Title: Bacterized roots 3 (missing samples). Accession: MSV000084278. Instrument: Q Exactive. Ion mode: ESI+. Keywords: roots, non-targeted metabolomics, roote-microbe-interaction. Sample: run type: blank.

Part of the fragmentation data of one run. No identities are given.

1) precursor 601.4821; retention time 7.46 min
peak_mz:
197.010; 198.989; 213.005; 214.984; 229.000; 230.979; 232.995; 247.010; 248.990; 267.088; 281.104; 283.083; 297.098; 601.482
Abundance:
166; 109; 292; 426; 1000; 94; 193; 275; 93; 93; 104; 72; 60; 732

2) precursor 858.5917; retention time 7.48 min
peak_mz:
91.057; 300.948; 302.964; 314.964; 316.943; 316.980; 330.959; 385.041; 399.056; 401.031; 469.134; 737.448; 805.546; 807.525
Abundance:
211; 548; 229; 550; 1000; 248; 550; 371; 276; 218; 208; 413; 554; 702

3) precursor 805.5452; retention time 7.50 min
peak_mz:
91.057; 300.948; 302.964; 314.964; 316.943; 316.980; 330.959; 334.954; 385.041; 387.057; 399.057; 401.030; 469.135; 723.431
Abundance:
180; 602; 300; 529; 1000; 242; 542; 205; 252; 157; 158; 168; 189; 169

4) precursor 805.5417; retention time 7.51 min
peak_mz:
91.057; 300.948; 302.964; 314.964; 316.943; 316.980; 330.958; 334.954; 385.042; 387.057; 399.057; 401.029; 469.135; 723.430
Abundance:
143; 515; 252; 496; 1000; 249; 522; 220; 258; 142; 191; 157; 176; 176

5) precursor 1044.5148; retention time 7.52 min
peak_mz:
77.042; 91.057; 147.119; 229.000; 281.105; 293.037; 371.255; 433.296; 495.206; 722.709; 1044.519
Abundance:
25; 114; 74; 44; 27; 24; 24; 66; 23; 24; 1000

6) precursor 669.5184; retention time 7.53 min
peak_mz:
213.005; 214.984; 229.000; 247.010; 339.226; 399.191; 415.223; 507.412; 567.382; 583.408; 637.456; 651.510; 653.486; 669.518
Abundance:
38; 61; 138; 42; 599; 38; 52; 839; 47; 59; 29; 70; 74; 1000

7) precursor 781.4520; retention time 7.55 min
peak_mz:
77.041; 91.057; 93.036; 105.072; 114.072; 133.103; 147.119; 170.135; 213.005; 217.197; 229.000; 247.010; 602.484; 765.422
Abundance:
220; 973; 206; 417; 159; 166; 1000; 190; 176; 181; 562; 154; 384; 174

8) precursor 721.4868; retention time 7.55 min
peak_mz:
75.026; 77.041; 79.021; 83.085; 91.057; 93.036; 105.072; 114.073; 133.103; 147.119; 161.135; 170.135; 217.197; 231.213
Abundance:
81; 134; 60; 82; 658; 143; 268; 79; 190; 1000; 68; 161; 255; 110

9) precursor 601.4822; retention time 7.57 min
peak_mz:
197.010; 198.989; 213.005; 214.984; 229.000; 230.979; 232.995; 247.010; 248.990; 267.088; 281.103; 283.083; 297.099; 601.482
Abundance:
175; 113; 281; 432; 1000; 105; 170; 253; 78; 92; 107; 62; 52; 766

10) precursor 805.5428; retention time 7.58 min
peak_mz:
91.057; 300.948; 302.964; 314.964; 316.943; 316.980; 330.959; 334.953; 385.042; 387.058; 399.057; 401.029; 469.136; 723.431
Abundance:
147; 565; 265; 528; 1000; 212; 512; 240; 223; 137; 171; 140; 146; 141

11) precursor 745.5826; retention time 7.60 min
peak_mz:
240.982; 254.961; 254.998; 256.977; 258.992; 268.977; 270.992; 272.972; 274.987; 325.075; 339.091; 409.168; 493.262; 663.465
Abundance:
653; 1000; 702; 398; 151; 548; 264; 206; 298; 520; 344; 261; 144; 131

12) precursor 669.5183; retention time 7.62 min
peak_mz:
213.006; 214.984; 229.000; 232.995; 247.011; 339.226; 399.193; 415.222; 507.412; 567.376; 583.409; 651.507; 653.489; 669.519
Abundance:
47; 54; 112; 31; 52; 575; 31; 50; 842; 33; 50; 90; 78; 1000

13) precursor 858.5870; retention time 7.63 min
peak_mz:
91.057; 300.948; 302.963; 314.964; 316.944; 316.980; 330.959; 334.954; 385.041; 387.057; 399.057; 737.446; 805.546; 807.523
Abundance:
203; 564; 261; 580; 1000; 199; 568; 203; 312; 220; 240; 387; 513; 773

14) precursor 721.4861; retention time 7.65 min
peak_mz:
75.026; 77.041; 83.085; 91.057; 93.036; 105.072; 114.073; 133.103; 147.119; 161.134; 165.129; 170.135; 217.197; 231.212
Abundance:
95; 164; 84; 736; 181; 292; 93; 211; 1000; 94; 75; 199; 269; 123

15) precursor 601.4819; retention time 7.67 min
peak_mz:
197.010; 198.989; 213.005; 214.984; 229.000; 230.979; 232.995; 247.010; 248.990; 267.088; 281.103; 283.083; 297.098; 601.482
Abundance:
160; 112; 276; 446; 1000; 98; 170; 237; 82; 97; 110; 66; 57; 843

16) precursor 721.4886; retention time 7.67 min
peak_mz:
75.026; 77.041; 83.085; 91.057; 93.036; 105.072; 114.073; 133.103; 147.119; 161.135; 165.129; 170.135; 217.197; 231.212
Abundance:
105; 173; 69; 718; 162; 251; 97; 188; 1000; 83; 82; 179; 263; 112

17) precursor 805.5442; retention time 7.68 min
peak_mz:
91.057; 300.948; 302.964; 314.964; 316.943; 316.980; 330.959; 334.953; 385.042; 387.057; 399.057; 401.029; 723.433; 737.444
Abundance:
151; 563; 244; 537; 1000; 250; 479; 218; 240; 170; 167; 146; 157; 139

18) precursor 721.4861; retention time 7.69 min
peak_mz:
75.026; 77.041; 79.021; 83.085; 91.057; 93.036; 105.072; 114.072; 133.103; 147.119; 165.129; 170.135; 217.197; 231.213
Abundance:
100; 170; 78; 99; 691; 162; 269; 75; 229; 1000; 86; 192; 258; 107

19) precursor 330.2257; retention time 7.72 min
peak_mz:
153.002; 155.018; 171.013; 208.882; 209.883; 223.117; 226.892; 227.893; 239.111; 264.871; 265.873; 282.882; 283.883; 307.210
Abundance:
116; 188; 1000; 117; 86; 108; 173; 141; 366; 190; 287; 114; 183; 240

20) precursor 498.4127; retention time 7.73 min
peak_mz:
153.002; 155.018; 171.013; 178.034; 194.029; 221.101; 223.117; 239.111; 391.303; 475.397
Abundance:
130; 199; 1000; 22; 53; 29; 39; 147; 87; 196

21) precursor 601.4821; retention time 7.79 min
peak_mz:
197.010; 198.989; 213.005; 214.984; 229.000; 230.980; 232.995; 247.010; 248.990; 267.088; 281.104; 283.083; 297.099; 601.482
Abundance:
167; 119; 319; 429; 1000; 89; 262; 384; 109; 96; 115; 66; 66; 937

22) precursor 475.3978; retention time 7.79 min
peak_mz:
153.002; 155.018; 171.013; 194.029; 223.116; 239.112; 282.881; 391.305; 414.325; 422.822; 434.296; 475.396
Abundance:
126; 210; 1000; 53; 29; 168; 23; 100; 28; 37; 57; 242

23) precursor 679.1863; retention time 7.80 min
peak_mz:
250.878; 268.889; 286.899; 291.904; 299.255; 306.905; 306.937; 324.915; 344.920; 347.931; 362.931; 380.944; 403.956; 587.144
Abundance:
145; 1000; 39; 53; 122; 557; 45; 214; 38; 51; 878; 65; 90; 297

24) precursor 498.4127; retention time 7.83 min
peak_mz:
153.002; 155.018; 171.013; 194.028; 221.101; 223.116; 239.111; 391.303; 407.299; 475.397
Abundance:
127; 187; 1000; 43; 25; 46; 173; 98; 23; 231

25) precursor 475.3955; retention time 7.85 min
peak_mz:
153.003; 155.018; 171.013; 194.029; 221.101; 223.118; 239.111; 264.871; 391.303; 434.299; 475.396
Abundance:
101; 173; 1000; 31; 34; 37; 144; 26; 112; 21; 229

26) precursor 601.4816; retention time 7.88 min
peak_mz:
197.010; 198.989; 213.005; 214.984; 229.000; 230.980; 232.995; 247.010; 248.990; 267.088; 281.104; 297.098; 299.078; 601.483
Abundance:
185; 114; 292; 368; 1000; 96; 194; 334; 93; 81; 102; 56; 47; 821

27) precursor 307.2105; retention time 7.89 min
peak_mz:
121.966; 153.002; 155.018; 171.013; 194.028; 221.101; 223.116; 224.978; 239.111; 255.879; 260.879; 262.128; 263.141; 307.210
Abundance:
36; 113; 210; 1000; 21; 59; 118; 68; 408; 33; 26; 23; 33; 336

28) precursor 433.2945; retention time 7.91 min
peak_mz:
197.010; 198.990; 213.005; 214.984; 229.000; 230.979; 232.994; 247.010; 248.990; 267.088; 281.104; 283.083; 299.077; 433.296
Abundance:
242; 76; 322; 404; 1000; 82; 246; 402; 146; 210; 188; 178; 86; 715

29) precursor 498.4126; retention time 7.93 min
peak_mz:
153.002; 155.018; 171.013; 194.029; 221.101; 223.117; 239.111; 391.303; 475.397
Abundance:
132; 222; 1000; 37; 24; 41; 184; 91; 218

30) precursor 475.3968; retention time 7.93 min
peak_mz:
153.002; 155.018; 171.013; 194.029; 223.116; 239.111; 391.303; 475.397
Abundance:
96; 216; 1000; 31; 69; 174; 89; 283

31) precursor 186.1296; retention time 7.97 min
peak_mz:
75.026; 77.005; 79.021; 84.959; 93.036; 95.015; 107.052; 121.965; 144.981; 145.103; 162.992; 163.114; 181.124; 186.129
Abundance:
176; 71; 384; 205; 443; 235; 96; 643; 227; 209; 491; 1000; 71; 102

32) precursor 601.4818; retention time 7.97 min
peak_mz:
197.010; 198.990; 213.005; 214.984; 229.000; 230.979; 232.995; 247.010; 248.989; 267.089; 281.103; 283.082; 299.077; 601.483
Abundance:
187; 134; 314; 398; 1000; 74; 229; 351; 76; 111; 119; 53; 50; 828

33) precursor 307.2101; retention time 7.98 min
peak_mz:
153.002; 155.018; 171.013; 194.029; 221.101; 223.117; 224.978; 239.111; 255.879; 289.199; 307.210
Abundance:
122; 190; 1000; 34; 63; 142; 22; 417; 31; 26; 324

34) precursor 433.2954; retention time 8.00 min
peak_mz:
197.010; 198.990; 213.005; 214.984; 229.000; 232.995; 247.010; 248.989; 267.088; 281.104; 283.084; 297.098; 299.078; 433.296
Abundance:
155; 123; 281; 365; 1000; 263; 375; 85; 176; 181; 110; 96; 64; 604

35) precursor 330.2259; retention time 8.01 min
peak_mz:
153.002; 155.018; 171.013; 194.028; 221.101; 223.117; 237.906; 239.111; 265.872; 265.902; 289.200; 307.210
Abundance:
110; 206; 1000; 23; 55; 110; 44; 386; 22; 26; 23; 294

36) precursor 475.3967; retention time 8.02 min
peak_mz:
137.008; 153.002; 155.018; 171.013; 194.029; 221.102; 223.117; 239.111; 391.303; 407.300; 434.301; 475.396
Abundance:
23; 100; 203; 1000; 23; 20; 46; 184; 98; 20; 21; 268

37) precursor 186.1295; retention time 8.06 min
peak_mz:
75.026; 77.005; 79.021; 81.000; 84.959; 93.036; 95.015; 107.052; 121.965; 145.103; 162.991; 163.114; 181.124; 186.129
Abundance:
157; 68; 348; 49; 162; 398; 226; 105; 101; 187; 140; 1000; 69; 88

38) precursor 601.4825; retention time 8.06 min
peak_mz:
197.010; 198.989; 213.005; 214.984; 229.000; 230.980; 232.995; 247.010; 248.990; 267.088; 281.103; 283.082; 297.098; 601.482
Abundance:
179; 98; 295; 397; 1000; 78; 252; 334; 113; 74; 105; 79; 59; 830

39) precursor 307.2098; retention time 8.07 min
peak_mz:
153.002; 155.018; 171.013; 194.029; 221.101; 223.116; 239.111; 289.200; 307.210
Abundance:
106; 181; 1000; 26; 51; 117; 400; 28; 308

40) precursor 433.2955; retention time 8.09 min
peak_mz:
197.011; 198.989; 213.005; 214.984; 229.000; 232.995; 247.010; 248.989; 267.089; 281.103; 283.083; 297.099; 299.077; 433.295
Abundance:
185; 133; 287; 349; 1000; 237; 364; 84; 185; 153; 149; 105; 82; 640

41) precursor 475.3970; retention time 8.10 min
peak_mz:
137.008; 153.002; 155.018; 171.013; 194.029; 221.102; 223.117; 239.111; 391.303; 475.396
Abundance:
24; 121; 221; 1000; 27; 29; 54; 170; 102; 241

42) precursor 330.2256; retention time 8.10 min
peak_mz:
153.002; 155.018; 171.013; 194.029; 221.101; 223.117; 237.906; 239.111; 265.873; 265.902; 289.199; 307.210
Abundance:
127; 210; 1000; 20; 59; 120; 28; 385; 20; 24; 28; 299

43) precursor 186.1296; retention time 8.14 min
peak_mz:
75.026; 77.005; 79.021; 81.000; 84.959; 93.036; 95.015; 107.052; 127.093; 145.103; 162.991; 163.114; 181.124; 186.129
Abundance:
173; 80; 349; 45; 117; 383; 237; 96; 38; 185; 98; 1000; 78; 73

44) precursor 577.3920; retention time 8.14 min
peak_mz:
240.981; 254.962; 254.998; 256.978; 268.977; 270.993; 272.971; 274.988; 325.075; 339.092; 409.167; 423.185; 493.264; 495.278
Abundance:
665; 1000; 643; 466; 487; 315; 315; 338; 878; 377; 605; 205; 438; 320

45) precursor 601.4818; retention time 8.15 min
peak_mz:
197.010; 198.989; 213.005; 214.984; 229.000; 230.980; 232.995; 247.010; 248.990; 267.089; 281.103; 283.083; 297.099; 601.482
Abundance:
162; 95; 282; 412; 1000; 75; 222; 336; 100; 95; 123; 59; 54; 884

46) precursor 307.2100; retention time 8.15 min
peak_mz:
153.002; 155.018; 171.013; 221.101; 223.117; 239.111; 289.199; 307.210
Abundance:
111; 188; 1000; 53; 128; 444; 29; 358

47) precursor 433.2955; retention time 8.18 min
peak_mz:
197.011; 198.990; 213.005; 214.984; 229.000; 232.995; 247.010; 248.990; 267.088; 281.104; 283.083; 297.099; 299.078; 433.296
Abundance:
181; 107; 317; 410; 1000; 246; 381; 87; 157; 190; 129; 98; 91; 703

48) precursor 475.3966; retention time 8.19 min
peak_mz:
153.002; 155.018; 171.013; 221.101; 223.117; 239.111; 391.302; 475.397
Abundance:
120; 219; 1000; 30; 49; 190; 103; 258

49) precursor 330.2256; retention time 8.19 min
peak_mz:
153.002; 155.018; 171.013; 221.101; 223.117; 237.907; 239.111; 289.200; 307.210
Abundance:
119; 197; 1000; 50; 114; 31; 378; 26; 272

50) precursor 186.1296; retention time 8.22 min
peak_mz:
75.026; 77.005; 79.021; 81.000; 84.959; 93.036; 95.015; 107.052; 121.067; 145.103; 162.991; 163.114; 181.124; 186.129
Abundance:
126; 57; 340; 50; 90; 399; 214; 102; 46; 198; 59; 1000; 66; 66

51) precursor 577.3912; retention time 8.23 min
peak_mz:
240.982; 254.961; 254.997; 256.977; 268.977; 270.992; 272.971; 274.987; 325.076; 339.091; 409.168; 423.184; 493.261; 495.278
Abundance:
756; 1000; 621; 395; 524; 261; 196; 224; 630; 294; 418; 182; 268; 168

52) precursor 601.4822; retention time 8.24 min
peak_mz:
197.010; 198.990; 213.005; 214.984; 229.000; 230.980; 232.995; 247.010; 248.990; 267.087; 281.103; 283.084; 297.098; 601.482
Abundance:
160; 109; 305; 430; 1000; 72; 227; 305; 81; 100; 91; 54; 53; 759

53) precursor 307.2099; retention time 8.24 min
peak_mz:
137.008; 153.002; 155.018; 171.013; 221.101; 223.117; 239.111; 289.200; 307.210
Abundance:
21; 109; 174; 1000; 42; 125; 435; 26; 329

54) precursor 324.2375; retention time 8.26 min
peak_mz:
153.003; 155.018; 171.013; 221.101; 223.117; 239.111; 289.198; 307.210
Abundance:
92; 114; 678; 52; 136; 470; 70; 1000

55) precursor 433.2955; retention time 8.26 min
peak_mz:
197.010; 198.990; 213.005; 214.984; 229.000; 230.980; 232.995; 247.011; 267.088; 281.104; 283.083; 297.098; 299.078; 433.296
Abundance:
191; 115; 310; 381; 1000; 94; 246; 394; 173; 184; 125; 105; 92; 647

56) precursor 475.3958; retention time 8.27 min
peak_mz:
153.002; 155.018; 171.013; 221.102; 223.117; 239.112; 391.303; 475.397
Abundance:
110; 190; 1000; 33; 40; 161; 78; 238

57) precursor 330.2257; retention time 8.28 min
peak_mz:
153.002; 155.018; 171.013; 221.100; 223.117; 237.908; 239.111; 307.210
Abundance:
143; 183; 1000; 46; 106; 28; 378; 259

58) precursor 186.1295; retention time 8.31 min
peak_mz:
75.026; 77.005; 79.021; 81.000; 84.959; 93.036; 95.015; 96.994; 107.052; 121.067; 145.103; 163.114; 181.124; 186.129
Abundance:
155; 73; 356; 57; 63; 423; 233; 41; 107; 42; 202; 1000; 59; 61

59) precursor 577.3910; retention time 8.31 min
peak_mz:
240.982; 254.961; 254.997; 256.977; 268.976; 270.993; 272.971; 274.987; 325.075; 339.091; 409.169; 423.184; 493.262; 495.277
Abundance:
691; 1000; 519; 391; 518; 194; 199; 292; 746; 313; 431; 188; 268; 165

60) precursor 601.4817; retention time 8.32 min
peak_mz:
197.010; 198.990; 213.005; 214.984; 229.000; 230.979; 232.995; 247.010; 248.990; 267.088; 281.104; 283.083; 297.099; 601.482
Abundance:
202; 116; 290; 387; 1000; 96; 241; 303; 91; 94; 108; 74; 73; 818

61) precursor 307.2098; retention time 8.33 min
peak_mz:
153.002; 155.018; 171.013; 221.101; 223.117; 239.111; 289.199; 307.210
Abundance:
112; 187; 1000; 56; 122; 411; 23; 354

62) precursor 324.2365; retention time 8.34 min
peak_mz:
153.002; 155.018; 171.013; 221.102; 223.117; 239.111; 289.199; 307.210
Abundance:
104; 134; 703; 59; 139; 462; 79; 1000

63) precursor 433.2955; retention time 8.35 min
peak_mz:
197.010; 198.989; 213.005; 214.984; 229.000; 232.995; 247.010; 248.990; 267.088; 281.103; 283.083; 297.099; 299.078; 433.296
Abundance:
174; 115; 306; 389; 1000; 245; 390; 98; 184; 216; 132; 127; 107; 730

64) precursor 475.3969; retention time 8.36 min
peak_mz:
153.002; 155.018; 156.998; 171.013; 194.029; 221.102; 223.116; 239.112; 391.305; 475.396
Abundance:
108; 230; 21; 1000; 28; 28; 58; 186; 92; 276

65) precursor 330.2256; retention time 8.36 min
peak_mz:
137.008; 153.002; 155.018; 171.013; 221.101; 223.117; 239.111; 289.200; 307.210
Abundance:
20; 116; 187; 1000; 47; 124; 397; 23; 279

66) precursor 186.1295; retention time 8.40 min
peak_mz:
75.026; 77.005; 79.021; 81.000; 84.959; 93.036; 95.015; 96.995; 107.052; 121.067; 145.103; 163.114; 181.124; 186.129
Abundance:
136; 66; 321; 45; 52; 409; 226; 37; 103; 38; 189; 1000; 64; 68

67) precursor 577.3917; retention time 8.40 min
peak_mz:
240.982; 254.961; 254.998; 256.977; 258.993; 268.977; 270.992; 272.972; 274.987; 325.075; 339.091; 409.168; 423.184; 493.262
Abundance:
644; 1000; 558; 348; 170; 462; 238; 211; 249; 678; 308; 446; 209; 206

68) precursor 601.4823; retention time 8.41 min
peak_mz:
197.010; 198.990; 213.005; 214.984; 229.000; 230.980; 232.995; 247.010; 248.989; 267.088; 281.104; 283.083; 297.098; 601.482
Abundance:
162; 91; 268; 393; 1000; 93; 224; 368; 91; 109; 101; 76; 43; 763

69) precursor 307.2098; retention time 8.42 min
peak_mz:
153.002; 155.018; 171.013; 221.101; 223.117; 239.111; 289.199; 307.210
Abundance:
117; 186; 1000; 56; 122; 436; 26; 341

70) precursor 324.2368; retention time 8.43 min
peak_mz:
153.002; 155.018; 171.013; 221.101; 223.117; 239.111; 289.199; 307.210
Abundance:
86; 128; 709; 59; 150; 500; 92; 1000

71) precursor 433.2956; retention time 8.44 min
peak_mz:
197.010; 198.989; 213.005; 214.984; 229.000; 230.980; 232.995; 247.010; 248.989; 267.088; 281.104; 283.083; 297.098; 433.296
Abundance:
183; 115; 281; 412; 1000; 99; 252; 390; 120; 194; 184; 127; 107; 690

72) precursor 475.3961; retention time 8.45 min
peak_mz:
153.003; 155.018; 171.013; 223.062; 223.117; 239.112; 391.305; 475.397
Abundance:
122; 196; 1000; 21; 50; 192; 106; 267

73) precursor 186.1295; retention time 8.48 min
peak_mz:
75.026; 77.005; 79.021; 81.000; 84.959; 93.036; 95.015; 96.994; 107.052; 121.067; 145.103; 163.114; 181.124; 186.129
Abundance:
152; 77; 337; 52; 41; 416; 231; 35; 112; 46; 196; 1000; 64; 68

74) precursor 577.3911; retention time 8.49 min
peak_mz:
240.982; 254.961; 254.997; 256.977; 268.976; 270.992; 272.971; 274.987; 325.075; 339.091; 409.168; 411.185; 493.261; 495.278
Abundance:
600; 1000; 573; 398; 436; 230; 229; 299; 719; 266; 476; 168; 278; 193

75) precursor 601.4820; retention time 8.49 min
peak_mz:
197.011; 198.989; 213.005; 214.984; 229.000; 230.980; 232.995; 247.010; 248.989; 267.087; 281.103; 283.083; 297.100; 601.482
Abundance:
160; 99; 265; 382; 1000; 86; 214; 395; 83; 112; 116; 69; 60; 892

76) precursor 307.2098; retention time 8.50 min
peak_mz:
153.002; 155.018; 171.013; 221.101; 223.117; 239.111; 289.199; 307.210
Abundance:
113; 181; 1000; 49; 126; 416; 31; 335

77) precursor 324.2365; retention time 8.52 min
peak_mz:
153.003; 155.018; 171.013; 221.101; 223.117; 239.111; 289.199; 307.210
Abundance:
84; 134; 741; 69; 152; 526; 82; 1000

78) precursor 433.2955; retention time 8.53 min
peak_mz:
197.010; 198.989; 213.005; 214.984; 229.000; 232.995; 247.010; 248.990; 267.088; 281.104; 283.083; 297.099; 299.077; 433.296
Abundance:
192; 121; 306; 441; 1000; 238; 359; 96; 194; 179; 159; 98; 93; 661

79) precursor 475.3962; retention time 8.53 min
peak_mz:
137.008; 153.003; 155.018; 171.013; 221.102; 223.062; 223.116; 239.111; 391.303; 475.397
Abundance:
20; 123; 214; 1000; 27; 33; 62; 187; 87; 246

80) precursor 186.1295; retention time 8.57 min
peak_mz:
75.026; 77.005; 79.021; 81.000; 93.036; 95.015; 96.994; 107.052; 121.067; 127.093; 145.103; 163.114; 181.124; 186.130
Abundance:
140; 61; 327; 54; 406; 235; 33; 109; 38; 30; 211; 1000; 69; 66

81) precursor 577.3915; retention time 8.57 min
peak_mz:
240.982; 254.961; 254.998; 256.977; 268.977; 270.992; 272.971; 274.987; 325.075; 339.091; 409.169; 423.185; 493.260; 495.280
Abundance:
561; 1000; 556; 370; 438; 290; 226; 278; 650; 369; 497; 216; 235; 164

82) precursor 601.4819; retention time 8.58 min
peak_mz:
197.010; 198.989; 213.005; 214.984; 229.000; 230.980; 232.995; 247.010; 248.990; 267.090; 281.103; 283.083; 299.078; 601.482
Abundance:
163; 113; 276; 400; 1000; 97; 242; 318; 95; 64; 126; 59; 54; 778

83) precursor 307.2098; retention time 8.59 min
peak_mz:
153.002; 155.018; 171.013; 221.101; 223.116; 239.111; 289.199; 307.210
Abundance:
112; 182; 1000; 53; 124; 416; 27; 337

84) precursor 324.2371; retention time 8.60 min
peak_mz:
153.002; 155.018; 171.013; 221.101; 223.117; 239.111; 289.199; 307.210
Abundance:
96; 127; 740; 62; 145; 514; 86; 1000

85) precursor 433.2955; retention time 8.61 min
peak_mz:
197.010; 198.990; 213.005; 214.984; 229.000; 230.979; 232.995; 247.010; 248.990; 267.088; 281.104; 283.083; 297.099; 433.296
Abundance:
166; 107; 296; 411; 1000; 75; 226; 346; 100; 156; 186; 123; 94; 667

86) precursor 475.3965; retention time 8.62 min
peak_mz:
137.007; 153.002; 155.018; 171.013; 221.101; 223.063; 223.117; 239.111; 391.303; 475.397
Abundance:
21; 121; 187; 1000; 36; 43; 48; 161; 112; 211

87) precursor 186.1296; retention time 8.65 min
peak_mz:
75.026; 77.005; 79.021; 81.000; 93.036; 95.015; 96.995; 107.052; 121.067; 127.093; 145.103; 163.114; 181.124; 186.129
Abundance:
165; 71; 361; 55; 409; 232; 33; 100; 44; 31; 216; 1000; 65; 60

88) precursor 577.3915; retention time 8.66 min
peak_mz:
240.982; 254.961; 254.997; 256.977; 258.992; 268.977; 270.992; 272.971; 274.988; 325.075; 339.091; 409.168; 493.262; 495.277
Abundance:
663; 1000; 643; 381; 190; 434; 261; 253; 301; 665; 323; 567; 214; 203

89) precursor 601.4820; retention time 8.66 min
peak_mz:
197.010; 198.990; 213.005; 214.984; 229.000; 230.979; 232.995; 247.010; 248.989; 267.087; 281.103; 283.084; 297.098; 601.482
Abundance:
191; 110; 290; 480; 1000; 94; 192; 323; 79; 127; 117; 59; 68; 902

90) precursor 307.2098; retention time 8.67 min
peak_mz:
153.002; 155.018; 171.013; 221.101; 223.117; 239.111; 289.199; 307.210
Abundance:
115; 190; 1000; 56; 130; 407; 25; 315

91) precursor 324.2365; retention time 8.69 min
peak_mz:
153.002; 155.018; 171.013; 221.101; 223.117; 239.111; 289.200; 307.210
Abundance:
81; 131; 758; 87; 145; 503; 82; 1000
